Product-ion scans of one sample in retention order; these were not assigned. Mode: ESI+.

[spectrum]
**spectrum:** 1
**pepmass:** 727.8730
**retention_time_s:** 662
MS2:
505.3355(100)
117.0962(94)
447.2944(94)
679.4610(93)
175.1386(92)
475.3103(90)
438.2898(86)
504.3312(86)
563.3760(85)
446.2886(85)
725.4923(85)
621.4181(82)
417.2678(72)
467.3115(72)
695.4555(70)
389.2535(68)
409.2714(68)
533.3514(67)
388.2455(58)
725.8254(58)
380.2521(56)
405.2477(54)
637.4151(52)
562.3688(52)
726.1555(51)
463.2892(50)
157.1267(48)
233.1792(47)
347.2093(47)
496.3326(46)
521.3329(46)
525.3547(45)
438.7928(43)
87.0497(41)
115.0805(41)
133.0912(40)

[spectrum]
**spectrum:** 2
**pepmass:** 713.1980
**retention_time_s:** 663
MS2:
117.0961(100)
424.2749(91)
447.2964(90)
453.2964(90)
467.3118(85)
709.4722(83)
409.2699(82)
175.1375(81)
438.2900(76)
679.4609(73)
482.3160(73)
395.2551(72)
419.2641(71)
621.4181(71)
505.3354(71)
389.2539(69)
563.3792(67)
496.3327(66)
511.3383(63)
477.3058(61)
651.4315(59)
540.3574(58)
535.3479(54)
380.2504(53)
593.3884(53)
157.1268(53)
361.2235(52)
233.1782(45)
525.3553(44)
99.0861(44)
569.3787(43)
667.4568(42)
453.7988(40)
438.7922(39)
366.2348(39)
186.1291(37)

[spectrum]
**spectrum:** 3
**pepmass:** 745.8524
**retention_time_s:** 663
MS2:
745.8431(100)
117.0962(7)
447.2972(7)
409.2697(6)
439.2828(6)
389.2531(6)
621.4182(6)
468.3009(6)
467.3123(6)
497.3239(6)
410.2616(5)
739.4841(5)
175.1373(5)
391.2330(5)
99.0862(5)
438.2915(5)
737.5042(4)
505.3325(4)
563.3787(4)
526.3441(4)
679.4600(4)
565.3586(4)
496.3317(4)
157.1269(3)
380.2467(3)
381.2382(3)
555.3661(3)
623.3987(3)
584.3837(3)
526.8455(3)
233.1783(3)
177.1181(3)
449.2766(3)
681.4431(3)
738.4996(3)
555.8654(3)

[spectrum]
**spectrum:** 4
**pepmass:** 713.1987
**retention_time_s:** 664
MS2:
117.0959(100)
453.2968(91)
447.2956(89)
409.2717(79)
679.4631(77)
621.4199(76)
424.2754(73)
709.4735(71)
438.2899(70)
505.3362(68)
175.1373(66)
482.3183(65)
477.3065(65)
419.2632(64)
563.3788(64)
467.3136(63)
389.2537(61)
395.2542(58)
651.4333(57)
535.3468(56)
496.3327(54)
511.3372(54)
593.3904(51)
380.2502(50)
540.3596(50)
366.2343(47)
233.1787(47)
157.1267(46)
99.0862(43)
115.0802(41)
453.7981(41)
361.2226(40)
467.8125(34)
313.2027(34)
525.3558(33)
482.8199(33)

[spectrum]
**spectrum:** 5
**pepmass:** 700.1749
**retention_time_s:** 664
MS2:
697.1434(100)
697.4798(58)
447.2978(58)
679.4641(56)
505.3396(53)
696.8090(52)
117.0961(51)
175.1377(48)
431.2838(42)
389.2538(41)
563.3783(41)
402.2655(40)
433.2773(39)
665.4478(37)
682.4614(35)
467.3125(35)
491.3207(35)
438.2913(34)
496.3343(33)
489.3223(33)
607.4050(33)
682.1320(32)
460.3058(32)
409.2703(32)
375.2389(30)
157.1272(30)
621.4192(30)
233.1794(30)
549.3655(29)
697.8120(29)
186.1287(28)
115.0800(25)
460.8086(25)
438.7955(24)
380.2514(24)

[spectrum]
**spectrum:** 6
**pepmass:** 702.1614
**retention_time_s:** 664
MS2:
117.0960(100)
447.2953(90)
438.2910(89)
409.2676(87)
402.2632(77)
389.2564(74)
679.4631(73)
460.3051(71)
175.1372(70)
433.2795(69)
467.3137(69)
682.1321(67)
431.2838(66)
496.3310(63)
489.3242(58)
682.4684(58)
621.4200(58)
380.2486(56)
505.3369(55)
563.3782(54)
157.1269(53)
375.2383(52)
665.4446(52)
547.3657(49)
518.3482(49)
99.0858(48)
491.3215(47)
549.3630(47)
699.4752(43)
460.8061(43)
525.3516(41)
607.4042(41)
186.1303(40)
518.8477(40)
698.9728(38)

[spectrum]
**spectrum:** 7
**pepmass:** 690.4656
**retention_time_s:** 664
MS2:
667.7930(100)
667.4583(87)
687.1386(71)
668.1263(70)
687.4736(58)
686.8049(45)
668.4603(33)
687.8113(22)
668.7983(11)
688.1449(11)
688.4701(10)
688.7235(5)
688.2204(5)
671.1926(4)
175.1394(4)
669.1324(4)
117.0971(3)
226.9564(3)
389.2516(3)
687.9717(3)
686.4631(3)
115.0809(3)
518.3450(3)
670.9405(2)
563.3799(2)
409.2649(2)
505.3418(2)
621.4161(2)
99.0849(2)
671.6953(2)
447.2923(2)
467.3123(2)
671.4507(2)
491.3224(2)
157.1268(2)
687.0150(2)

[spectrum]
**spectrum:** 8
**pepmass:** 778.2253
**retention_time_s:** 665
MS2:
175.1371(100)
117.0957(96)
774.8591(86)
99.0864(84)
775.1921(83)
157.1281(72)
774.5258(60)
775.5217(55)
233.1772(50)
737.5018(47)
496.3335(46)
730.8387(46)
731.1699(45)
438.2922(42)
409.2703(41)
446.2885(41)
115.0807(40)
419.2639(40)
447.2965(39)
467.3123(38)
621.4148(37)
505.3346(37)
775.8564(36)
87.0500(36)
432.2780(36)
753.5024(36)
563.3801(36)
424.2748(36)
679.4612(35)
709.4719(35)
725.4709(35)
767.5208(34)
133.0909(33)
435.2579(32)
716.4953(31)
461.2889(31)

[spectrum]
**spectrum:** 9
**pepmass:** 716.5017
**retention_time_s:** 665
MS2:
716.4916(100)
447.2962(5)
424.2762(4)
679.4637(4)
453.2963(4)
482.3183(4)
117.0958(4)
709.4737(4)
621.4199(4)
505.3365(4)
438.2911(4)
389.2540(4)
467.3120(4)
409.2699(4)
419.2643(4)
511.3381(3)
477.3073(3)
563.3796(3)
496.3335(3)
651.4307(3)
395.2535(3)
175.1381(3)
540.3589(3)
593.3900(3)
361.2227(3)
535.3472(3)
453.7983(2)
380.2494(2)
569.3807(2)
157.1272(2)
99.0865(2)
525.3545(2)
366.2362(2)
186.1288(2)
424.7792(2)
482.8187(2)

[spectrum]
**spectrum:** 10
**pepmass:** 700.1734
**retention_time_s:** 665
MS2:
117.0964(100)
447.2968(76)
621.4186(76)
433.2792(74)
409.2696(70)
175.1369(66)
563.3787(65)
505.3346(64)
389.2537(64)
489.3273(64)
431.2814(63)
460.3061(63)
679.4648(63)
665.4437(63)
491.3205(59)
607.4051(58)
467.3105(55)
438.2914(54)
496.3326(52)
697.1431(51)
402.2616(49)
518.3470(45)
233.1795(44)
375.2362(43)
549.3651(41)
186.1284(40)
373.2408(39)
697.4792(39)
489.8275(35)
525.3527(35)
157.1266(34)
313.2032(34)
696.8090(34)
157.1087(34)
115.0807(33)
99.0855(33)

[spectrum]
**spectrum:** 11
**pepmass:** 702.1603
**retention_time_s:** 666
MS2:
702.1506(100)
438.2914(8)
431.2838(8)
679.4615(8)
447.2947(8)
117.0957(8)
409.2710(7)
621.4195(7)
433.2793(7)
380.2507(7)
402.2623(7)
389.2528(7)
505.3354(7)
563.3778(6)
373.2420(6)
489.3233(6)
460.3056(6)
518.3455(6)
467.3119(6)
175.1377(6)
375.2397(6)
607.4056(6)
496.3335(6)
665.4497(5)
549.3623(5)
491.3230(5)
233.1792(4)
409.7720(4)
496.8333(4)
99.0860(4)
431.7884(4)
460.8063(4)
157.1270(4)
186.1286(3)
682.4651(3)
547.3636(3)

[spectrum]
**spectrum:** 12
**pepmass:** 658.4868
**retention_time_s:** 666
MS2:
655.6980(100)
447.2946(65)
655.9460(60)
505.3371(52)
389.2529(49)
655.4457(49)
117.0962(47)
563.3756(38)
467.3102(38)
438.2931(37)
656.1962(36)
409.2724(35)
380.2502(35)
175.1371(34)
496.3341(34)
621.4186(33)
525.3557(24)
313.2016(24)
371.2411(23)
331.2108(22)
115.0804(20)
656.4487(19)
157.1271(19)
233.1775(18)
467.8109(18)
525.8552(16)
622.4222(16)
186.1286(16)
157.1098(16)
409.7712(15)
554.3769(15)
506.3394(15)
438.7919(15)
380.7504(15)
564.3796(14)
99.0850(14)

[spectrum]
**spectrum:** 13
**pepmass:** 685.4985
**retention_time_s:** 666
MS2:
682.4673(100)
682.1337(58)
682.8015(51)
683.1376(34)
667.4589(32)
667.7927(23)
447.2976(19)
505.3393(15)
682.2057(15)
389.2544(14)
679.4628(14)
683.4728(13)
563.3770(13)
467.3123(13)
438.2931(12)
117.0958(12)
621.4207(12)
409.2717(12)
668.1251(12)
175.1371(10)
496.3324(10)
115.0804(9)
682.7055(8)
233.1792(8)
681.9559(7)
525.3561(7)
467.8158(7)
380.2515(7)
186.1288(7)
496.8361(6)
525.8581(6)
351.2263(6)
313.2024(5)
438.7910(5)
622.4224(5)
157.1270(5)

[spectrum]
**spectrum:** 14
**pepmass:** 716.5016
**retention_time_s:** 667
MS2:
716.4914(100)
438.2903(5)
453.2962(5)
424.2767(4)
117.0962(4)
447.2955(4)
679.4622(4)
482.3167(4)
709.4730(4)
621.4189(4)
505.3372(4)
511.3379(4)
395.2542(4)
389.2535(4)
467.3121(3)
409.2707(3)
419.2645(3)
651.4307(3)
380.2496(3)
563.3778(3)
593.3917(3)
496.3333(3)
540.3602(3)
175.1376(3)
477.3049(3)
361.2231(2)
99.0860(2)
453.7979(2)
535.3488(2)
525.3546(2)
157.1268(2)
366.2348(2)
569.3802(2)
424.7778(2)
511.8388(2)
714.2338(2)

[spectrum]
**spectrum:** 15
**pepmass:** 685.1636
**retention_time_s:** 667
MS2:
682.4676(100)
682.1336(78)
682.8021(61)
679.4634(37)
563.3790(36)
447.2967(35)
683.1378(34)
505.3365(31)
389.2544(30)
409.2701(30)
621.4214(29)
467.3124(28)
438.2889(28)
667.4587(26)
117.0962(25)
496.3331(24)
175.1372(23)
380.2505(23)
682.2053(21)
525.3540(19)
681.9561(19)
667.7911(18)
233.1778(17)
438.7918(14)
157.1270(14)
682.7015(13)
186.1287(12)
680.4639(12)
409.7722(12)
99.0858(12)
115.0801(11)
622.4246(11)
351.2283(11)
371.2441(11)
496.8348(11)
429.2862(11)

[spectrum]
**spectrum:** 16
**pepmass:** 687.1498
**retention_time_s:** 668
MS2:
687.1401(100)
667.4575(11)
667.7933(10)
679.4615(10)
447.2952(10)
467.3127(9)
409.2704(9)
438.2908(9)
621.4191(9)
505.3368(8)
563.3789(8)
389.2526(8)
668.1291(7)
117.0965(6)
496.3332(6)
380.2502(6)
525.3528(5)
438.7932(5)
175.1373(4)
496.8377(4)
467.8129(4)
680.4682(4)
351.2293(4)
409.7732(3)
186.1281(3)
525.8560(3)
313.2016(3)
622.4244(3)
233.1793(3)
564.3804(3)
157.1274(3)
429.2873(3)
371.2451(3)
380.7519(2)
554.3742(2)
583.3951(2)

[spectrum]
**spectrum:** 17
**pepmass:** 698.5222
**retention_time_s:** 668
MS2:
679.4613(100)
117.0961(96)
431.2839(94)
447.2950(91)
409.2699(88)
460.3044(82)
563.3784(81)
505.3375(81)
389.2538(79)
438.2908(78)
433.2797(78)
489.3241(77)
665.4464(77)
491.3215(74)
402.2627(71)
175.1372(70)
621.4209(70)
467.3107(67)
607.4042(67)
375.2380(61)
549.3627(61)
518.3468(61)
380.2483(57)
496.3328(56)
373.2415(55)
547.3670(53)
157.1273(48)
525.3533(47)
233.1793(42)
99.0855(39)
460.8066(39)
489.8262(38)
431.7850(38)
438.7925(38)
518.8494(34)
402.7653(34)

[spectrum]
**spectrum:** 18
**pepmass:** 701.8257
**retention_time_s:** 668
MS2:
431.2821(100)
447.2951(98)
409.2697(92)
433.2791(91)
117.0959(91)
460.3053(90)
679.4592(89)
563.3774(86)
489.3230(85)
438.2904(84)
665.4459(83)
621.4188(82)
505.3363(82)
389.2528(82)
402.2613(80)
518.3438(74)
491.3201(73)
467.3096(68)
496.3315(66)
175.1371(65)
607.4028(60)
380.2492(60)
375.2380(59)
549.3619(56)
547.3639(53)
525.3535(51)
373.2396(50)
431.7841(49)
460.8061(46)
489.8265(43)
467.8127(42)
518.8475(40)
402.7639(40)
115.0803(40)
99.0854(39)
496.8333(38)

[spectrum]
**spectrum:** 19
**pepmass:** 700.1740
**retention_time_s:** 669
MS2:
679.4597(100)
447.2943(97)
175.1369(95)
117.0959(95)
433.2804(89)
431.2828(88)
505.3360(88)
460.3036(86)
621.4186(86)
665.4447(86)
438.2919(83)
489.3222(79)
491.3209(78)
563.3786(77)
607.4038(77)
389.2547(74)
402.2602(73)
467.3114(71)
549.3629(70)
409.2693(66)
518.3448(62)
496.3333(62)
375.2375(54)
380.2493(50)
157.1262(49)
233.1794(48)
373.2383(47)
460.8061(45)
547.3617(42)
489.8255(42)
99.0854(42)
186.1287(40)
525.3529(40)
496.8355(38)
680.4637(38)

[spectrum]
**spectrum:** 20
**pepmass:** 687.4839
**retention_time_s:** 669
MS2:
687.4739(100)
438.2908(13)
447.2952(13)
679.4600(13)
389.2533(13)
409.2695(13)
505.3374(12)
621.4181(12)
467.3112(12)
380.2480(10)
563.3778(10)
496.3323(9)
525.3540(8)
117.0960(8)
438.7921(7)
467.8138(7)
667.4575(7)
175.1368(6)
554.3721(6)
680.4636(6)
667.7924(6)
313.2023(6)
409.7711(5)
496.8339(5)
186.1281(5)
525.8558(5)
371.2442(5)
351.2298(5)
157.1086(4)
448.2992(4)
331.2145(4)
157.1261(4)
583.3951(4)
380.7516(4)
564.3826(4)
622.4250(4)

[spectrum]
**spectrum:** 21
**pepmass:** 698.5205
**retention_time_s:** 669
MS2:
447.2952(100)
409.2697(93)
431.2830(91)
679.4598(82)
433.2790(80)
389.2535(78)
621.4211(78)
117.0967(77)
402.2618(73)
460.3042(72)
563.3771(70)
438.2917(70)
665.4471(69)
505.3377(68)
489.3247(68)
467.3108(67)
491.3214(67)
175.1377(66)
518.3453(65)
607.4045(59)
380.2493(58)
375.2385(58)
496.3326(54)
549.3634(53)
547.3663(49)
696.7147(45)
525.3539(44)
373.2415(43)
431.7842(42)
467.8127(40)
157.1267(39)
233.1789(37)
696.9688(37)
460.8061(36)
438.7914(34)
351.2266(34)

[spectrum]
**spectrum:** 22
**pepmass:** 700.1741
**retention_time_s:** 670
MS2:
447.2954(100)
117.0961(97)
679.4619(96)
621.4191(95)
563.3782(94)
431.2833(93)
505.3363(91)
489.3247(90)
460.3037(88)
665.4456(87)
438.2905(86)
175.1377(86)
433.2790(81)
607.4044(79)
389.2546(77)
402.2634(77)
409.2702(77)
491.3207(73)
467.3110(70)
549.3640(68)
518.3443(59)
380.2490(57)
375.2390(56)
373.2412(52)
233.1791(49)
496.3343(46)
99.0864(45)
438.7924(43)
547.3651(43)
696.9655(41)
680.4650(41)
115.0808(41)
157.1262(40)
431.7859(39)
460.8065(38)
489.8266(36)

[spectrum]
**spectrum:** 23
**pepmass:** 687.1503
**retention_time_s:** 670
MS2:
679.4622(100)
447.2956(97)
438.2916(92)
621.4198(89)
467.3118(88)
409.2702(82)
505.3353(81)
389.2540(80)
563.3772(77)
496.3322(68)
117.0961(66)
380.2491(64)
525.3532(50)
467.8127(44)
175.1379(44)
438.7931(44)
409.7732(42)
680.4649(39)
496.8338(37)
525.8566(37)
554.3738(37)
351.2276(35)
186.1282(34)
371.2434(33)
622.4238(30)
313.2024(29)
157.1260(29)
564.3810(28)
157.1082(28)
233.1785(26)
380.7518(26)
506.3405(25)
331.2130(25)
448.2977(24)
99.0860(23)
583.3942(23)

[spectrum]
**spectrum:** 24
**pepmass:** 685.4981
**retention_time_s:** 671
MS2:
679.4605(100)
447.2955(100)
621.4190(95)
505.3368(90)
563.3778(82)
409.2697(76)
438.2902(74)
389.2536(73)
467.3123(70)
117.0959(58)
380.2488(57)
496.3324(54)
682.4637(47)
175.1376(46)
525.3526(43)
467.8124(37)
438.7921(37)
233.1783(36)
680.4644(35)
409.7719(34)
496.8322(34)
186.1285(32)
622.4224(32)
313.2027(28)
371.2429(28)
554.3732(27)
351.2274(27)
525.8562(27)
564.3814(26)
331.2132(25)
448.2979(25)
157.1269(25)
157.1085(25)
506.3422(24)
215.1491(21)
380.7503(21)

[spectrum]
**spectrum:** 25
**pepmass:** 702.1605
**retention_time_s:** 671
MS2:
460.3036(100)
431.2826(90)
438.2908(87)
467.3118(81)
402.2613(77)
679.4616(77)
447.2947(74)
409.2703(73)
489.3239(73)
433.2780(73)
665.4455(70)
373.2398(69)
505.3353(69)
117.0960(68)
389.2541(65)
496.3346(65)
380.2499(64)
621.4175(63)
491.3217(62)
563.3779(59)
549.3621(54)
607.4043(52)
375.2383(52)
518.3456(52)
175.1374(48)
460.8045(46)
489.8248(46)
547.3657(44)
525.3534(43)
431.7834(38)
467.8125(36)
313.2014(36)
402.7635(35)
157.1264(34)

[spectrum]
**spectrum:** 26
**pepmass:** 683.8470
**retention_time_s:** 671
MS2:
447.2951(100)
679.4617(93)
467.3116(87)
563.3777(86)
438.2900(83)
621.4190(81)
389.2531(76)
409.2698(75)
505.3358(74)
496.3322(64)
380.2486(60)
117.0961(60)
525.3534(50)
438.7924(47)
175.1371(46)
467.8134(39)
409.7709(38)
351.2283(36)
680.4627(35)
371.2440(32)
496.8326(30)
313.2010(29)
186.1283(29)
554.3749(28)
622.4218(28)
233.1783(27)
525.8555(26)
564.3826(23)
331.2119(23)
157.1271(23)
157.1087(22)
583.3925(22)
506.3411(22)
448.2984(21)
380.7497(21)
682.1337(20)

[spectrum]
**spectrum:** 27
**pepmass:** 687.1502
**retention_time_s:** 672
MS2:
687.1407(100)
447.2961(9)
679.4628(8)
438.2913(8)
467.3118(8)
409.2708(7)
621.4198(7)
505.3381(7)
389.2544(7)
563.3785(7)
496.3337(6)
380.2501(5)
117.0963(5)
525.3550(4)
438.7928(4)
467.8152(4)
175.1378(3)
409.7720(3)
496.8362(3)
554.3754(3)
680.4658(3)
351.2281(3)
186.1289(3)
313.2027(3)
525.8561(3)
622.4256(3)
371.2437(2)
233.1784(2)
331.2129(2)
157.1086(2)
564.3831(2)
506.3412(2)
380.7527(2)
448.2991(2)
99.0864(2)
157.1268(2)

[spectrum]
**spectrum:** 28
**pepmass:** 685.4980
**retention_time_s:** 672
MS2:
447.2963(100)
679.4626(91)
505.3378(83)
621.4216(78)
563.3793(75)
467.3126(74)
389.2541(70)
438.2906(67)
409.2715(63)
496.3334(60)
117.0965(56)
175.1378(46)
380.2508(44)
525.3536(44)
680.4664(36)
438.7931(36)
496.8361(33)
467.8149(32)
409.7730(29)
186.1290(29)
371.2433(27)
622.4236(27)
448.2982(25)
564.3820(25)
506.3410(24)
351.2291(24)
233.1787(23)
525.8554(22)
313.2026(22)
157.1271(22)
554.3741(22)
331.2120(21)
682.4659(19)
429.2847(19)
157.1093(19)
99.0858(19)

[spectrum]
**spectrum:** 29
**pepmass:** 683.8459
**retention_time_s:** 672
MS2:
447.2950(100)
679.4628(96)
467.3116(84)
621.4209(82)
438.2919(80)
505.3366(80)
409.2701(76)
563.3787(73)
389.2548(72)
496.3333(65)
117.0965(64)
380.2495(57)
525.3550(51)
175.1375(42)
438.7933(39)
467.8144(36)
313.2025(34)
554.3756(34)
680.4639(33)
409.7733(33)
496.8353(33)
186.1295(32)
351.2293(32)
371.2448(30)
233.1781(28)
622.4230(27)
506.3406(26)
331.2127(25)
525.8550(25)
157.1273(24)
380.7520(23)
157.1082(23)
564.3827(22)
448.2992(22)
583.3941(21)
429.2866(19)

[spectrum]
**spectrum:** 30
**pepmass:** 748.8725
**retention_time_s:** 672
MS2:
117.0966(100)
175.1384(85)
447.2963(72)
737.5035(69)
505.3363(65)
701.4818(63)
467.3114(63)
701.8145(62)
475.3104(61)
446.2889(60)
621.4197(58)
409.2724(57)
233.1796(56)
679.4630(55)
157.1277(54)
504.3310(54)
417.2685(52)
405.2501(51)
533.3535(50)
438.2932(47)
389.2545(47)
745.5104(44)
99.0863(44)
563.3772(44)
496.3314(43)
521.3326(42)
695.4584(42)
87.0494(40)
388.2459(39)
745.8436(39)
702.1514(38)
562.3743(38)
463.2903(37)
637.4141(35)
431.2820(33)
525.3540(33)

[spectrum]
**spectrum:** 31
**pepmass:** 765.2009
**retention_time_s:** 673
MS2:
765.1906(100)
117.0964(5)
679.4624(5)
737.5026(5)
468.3016(5)
505.3372(5)
497.3226(4)
439.2833(4)
410.2623(4)
467.3124(4)
526.3463(4)
438.2896(4)
409.2704(4)
563.3793(4)
621.4221(4)
389.2536(4)
447.2950(4)
739.4850(3)
555.3659(3)
175.1373(3)
381.2405(3)
468.8036(3)
584.3878(3)
157.1273(3)
391.2318(3)
496.3327(3)
380.2516(3)
99.0863(3)
525.3528(3)
623.4025(2)
233.1788(2)
526.8453(2)
115.0805(2)
438.7962(2)
681.4479(2)
613.4067(2)

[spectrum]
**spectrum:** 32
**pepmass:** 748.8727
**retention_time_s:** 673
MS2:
117.0962(100)
175.1379(71)
505.3358(64)
447.2954(60)
504.3299(55)
737.5004(51)
446.2873(50)
475.3095(49)
679.4647(49)
563.3791(48)
621.4205(47)
463.2917(45)
438.2913(40)
99.0866(40)
389.2537(40)
157.1274(40)
405.2458(39)
467.3155(39)
115.0809(39)
701.8158(38)
409.2709(38)
695.4601(38)
521.3329(36)
562.3748(36)
533.3505(36)
637.4160(34)
388.2482(34)
496.3329(32)
579.3740(32)
186.1287(31)
701.4788(30)
233.1802(30)
417.2661(29)
745.5081(29)
87.0505(28)
431.2845(28)

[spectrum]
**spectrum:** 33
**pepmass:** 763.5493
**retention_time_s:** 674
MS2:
175.1374(100)
117.0956(89)
737.5014(87)
497.3248(81)
447.2958(80)
621.4214(78)
505.3373(73)
439.2819(72)
679.4642(71)
410.2633(65)
739.4850(64)
467.3116(63)
391.2328(63)
157.1262(63)
526.3436(62)
449.2759(57)
389.2533(57)
468.3020(57)
409.2708(54)
584.3895(52)
563.3809(50)
99.0862(49)
565.3587(48)
681.4452(48)
177.1180(47)
380.2466(47)
115.0801(47)
496.3281(46)
468.8048(45)
233.1781(42)
186.1295(42)
438.2893(42)
507.3174(40)
555.3679(37)
526.8461(35)
371.2444(35)

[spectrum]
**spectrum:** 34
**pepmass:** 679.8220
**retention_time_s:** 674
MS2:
447.2957(100)
505.3367(80)
621.4200(64)
563.3787(63)
117.0961(62)
389.2547(59)
438.2917(58)
175.1376(45)
467.3136(43)
409.2701(43)
496.3348(41)
233.1789(38)
157.1273(34)
525.3531(31)
380.2498(30)
99.0859(26)
186.1296(26)
157.1083(23)
622.4219(21)
313.2011(21)
87.0502(21)
115.0810(20)
448.2986(19)
554.3768(19)
331.2150(18)
564.3843(18)
496.8352(17)
371.2465(17)
438.7922(17)
409.7718(17)
108.0920(17)
506.3397(16)
677.4447(16)
467.8133(15)
429.2854(15)
351.2286(14)

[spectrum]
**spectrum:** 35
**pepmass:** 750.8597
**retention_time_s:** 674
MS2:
750.8499(100)
475.3099(7)
446.2898(7)
417.2699(6)
117.0961(6)
533.3511(6)
447.2929(6)
438.2922(5)
504.3318(5)
679.4614(5)
737.5029(5)
409.2699(5)
467.3117(5)
563.3760(5)
175.1385(5)
505.3372(4)
389.2540(4)
380.2503(4)
405.2513(4)
496.3346(4)
621.4240(4)
695.4607(4)
591.3910(4)
388.2473(4)
562.3718(4)
453.2967(3)
463.2886(3)
701.8150(3)
446.7910(3)
475.8116(3)
525.3536(3)
99.0865(3)
157.1267(3)
115.0801(3)
533.8556(3)
504.8329(3)

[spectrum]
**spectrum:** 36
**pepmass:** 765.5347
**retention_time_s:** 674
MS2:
765.5251(100)
439.2834(8)
468.3047(7)
679.4628(7)
497.3253(7)
117.0961(7)
409.2724(6)
410.2594(6)
555.3644(6)
447.2964(6)
526.3425(6)
505.3369(6)
467.3108(6)
438.2899(6)
175.1362(5)
563.3781(5)
468.8036(5)
737.5073(5)
157.1266(5)
739.4886(5)
380.2479(5)
389.2552(5)
584.3868(5)
99.0862(4)
621.4186(4)
410.7635(4)
439.7825(4)
381.2397(4)
391.2341(4)
496.3325(4)
526.8482(4)
497.8254(4)
115.0807(3)
681.4419(3)
555.8644(3)
738.5089(3)

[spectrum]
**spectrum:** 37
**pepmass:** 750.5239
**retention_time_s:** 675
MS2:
750.5133(100)
447.2955(5)
504.3302(5)
446.2896(5)
117.0965(5)
438.2913(5)
505.3363(4)
475.3094(4)
175.1375(4)
417.2659(4)
563.3765(4)
621.4208(4)
533.3515(4)
737.5043(4)
679.4645(4)
409.2700(4)
389.2534(4)
467.3129(3)
405.2484(3)
695.4575(3)
496.3347(3)
562.3709(3)
157.1267(3)
388.2462(3)
438.7920(3)
99.0861(3)
525.3539(3)
591.3923(3)
380.2512(3)
637.4109(3)
115.0803(3)
504.8307(2)
463.2891(2)
453.2940(2)
475.8121(2)
233.1799(2)

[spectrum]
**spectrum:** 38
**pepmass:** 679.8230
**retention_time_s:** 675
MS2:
447.2951(100)
505.3359(83)
621.4200(83)
117.0961(80)
563.3778(77)
389.2533(76)
467.3120(63)
175.1374(58)
438.2908(52)
409.2682(44)
380.2500(42)
496.3336(37)
233.1787(37)
525.3528(33)
157.1262(30)
554.3773(28)
186.1289(27)
438.7907(27)
157.1093(26)
313.2011(26)
115.0801(26)
99.0864(25)
87.0497(24)
351.2285(23)
331.2135(23)
467.8147(23)
108.0913(22)
564.3817(21)
506.3419(21)
496.8337(20)
371.2431(20)
622.4223(20)
448.3010(18)
409.7716(17)
429.2857(17)
380.7533(17)

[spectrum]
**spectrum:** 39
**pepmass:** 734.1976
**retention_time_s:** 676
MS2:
686.8037(100)
687.1385(81)
117.0959(77)
482.3170(72)
679.4586(65)
505.3352(64)
175.1378(63)
477.3076(61)
687.4747(60)
453.2978(60)
419.2647(57)
447.2953(54)
709.4750(54)
438.2910(52)
389.2558(51)
424.2755(50)
621.4178(49)
467.3122(48)
535.3475(47)
233.1783(46)
409.2677(44)
496.3301(44)
563.3792(44)
511.3369(42)
651.4284(41)
593.3910(38)
731.1705(38)
395.2549(38)
157.1268(38)
380.2491(37)
569.3806(36)
540.3561(36)
731.5015(35)
361.2212(33)
730.8340(33)
186.1287(32)

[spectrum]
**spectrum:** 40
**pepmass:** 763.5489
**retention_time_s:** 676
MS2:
737.5006(100)
117.0963(96)
175.1378(91)
679.4609(88)
438.2895(82)
389.2503(79)
447.2961(77)
563.3748(75)
409.2698(73)
739.4848(70)
621.4171(67)
468.2993(67)
497.3232(67)
555.3704(66)
99.0850(62)
439.2834(61)
526.3455(60)
157.1263(56)
186.1283(54)
623.3969(53)
410.2617(52)
505.3371(52)
233.1781(51)
687.1356(49)
584.3891(48)
467.3078(48)
391.2334(47)
115.0801(46)
507.3130(46)
468.8012(42)
565.3596(42)
681.4425(40)
381.2374(39)
87.0502(37)
313.2013(37)
380.7467(37)

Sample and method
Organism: Mus musculus
Acquired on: impact
Sample: method: LC-MS C18 positive ESI, maXis Impact; material: feces; infection phase: post; time: day 28 post-infection; health: healthy; latitude and longitude as deposited: 32.84 N, 117.26 W; treatment: uninfected control; extract: 50% methanol
Accession: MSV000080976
